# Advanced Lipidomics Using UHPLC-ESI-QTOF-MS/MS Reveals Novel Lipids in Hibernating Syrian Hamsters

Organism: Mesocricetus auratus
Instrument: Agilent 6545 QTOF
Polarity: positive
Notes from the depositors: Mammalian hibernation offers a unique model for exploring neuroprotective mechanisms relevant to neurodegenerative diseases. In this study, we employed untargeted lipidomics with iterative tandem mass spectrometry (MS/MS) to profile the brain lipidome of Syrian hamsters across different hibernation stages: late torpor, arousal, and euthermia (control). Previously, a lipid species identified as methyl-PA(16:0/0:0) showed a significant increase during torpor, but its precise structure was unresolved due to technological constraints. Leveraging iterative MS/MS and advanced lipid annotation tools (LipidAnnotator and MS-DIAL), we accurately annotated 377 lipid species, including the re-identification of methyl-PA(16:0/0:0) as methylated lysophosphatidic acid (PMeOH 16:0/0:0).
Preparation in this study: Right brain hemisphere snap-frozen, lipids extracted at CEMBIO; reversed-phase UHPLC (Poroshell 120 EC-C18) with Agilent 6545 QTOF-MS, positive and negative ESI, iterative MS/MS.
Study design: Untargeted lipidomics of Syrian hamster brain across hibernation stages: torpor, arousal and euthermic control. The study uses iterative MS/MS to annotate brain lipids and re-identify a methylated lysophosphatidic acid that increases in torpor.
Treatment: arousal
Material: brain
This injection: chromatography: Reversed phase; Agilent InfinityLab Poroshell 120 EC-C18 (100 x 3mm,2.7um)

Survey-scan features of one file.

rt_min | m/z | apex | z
12.44 | 621.628 | 1.2e3 | -
12.44 | 841.689 | 1.1e3 | 1
12.44 | 1475.991 | 9.6e2 | -
12.44 | 1497.973 | 8.1e2 | -
12.44 | 750.407 | 7.3e2 | -
12.44 | 670.987 | 7.2e2 | -
12.44 | 737.639 | 6.3e2 | -
12.44 | 262.981 | 6.2e2 | -
12.46 | 1128.314 | 4.2e3 | 1
12.46 | 673.573 | 4.1e3 | 1
12.46 | 689.547 | 2.8e3 | -
12.46 | 647.558 | 2.7e3 | -
12.46 | 858.695 | 2.0e3 | 1
12.46 | 663.532 | 2.0e3 | -
12.46 | 633.581 | 1.5e3 | 1
12.46 | 957.735 | 1.4e3 | -
12.46 | 694.640 | 1.2e3 | -
12.46 | 642.595 | 9.5e2 | -
12.46 | 711.627 | 9.2e2 | -
12.46 | 403.234 | 8.6e2 | -
12.46 | 746.562 | 8.4e2 | -
12.46 | 781.700 | 8.0e2 | -
12.46 | 809.732 | 6.8e2 | -
12.46 | 712.628 | 6.8e2 | -
12.48 | 852.748 | 2.3e3 | 1
12.48 | 696.694 | 1.8e3 | -
12.48 | 956.809 | 1.1e3 | -
12.48 | 971.750 | 9.9e2 | 1
12.48 | 840.728 | 8.7e2 | -
12.48 | 194.118 | 8.6e2 | -
12.48 | 226.988 | 8.5e2 | -
12.48 | 869.750 | 7.8e2 | -
12.48 | 643.601 | 7.2e2 | -
12.48 | 594.598 | 7.1e2 | -
12.48 | 829.696 | 6.8e2 | -
12.48 | 635.604 | 6.3e2 | -
12.48 | 652.413 | 5.9e2 | -
12.49 | 666.686 | 1.5e3 | -
12.49 | 693.651 | 9.2e2 | -
12.49 | 659.595 | 7.3e2 | -
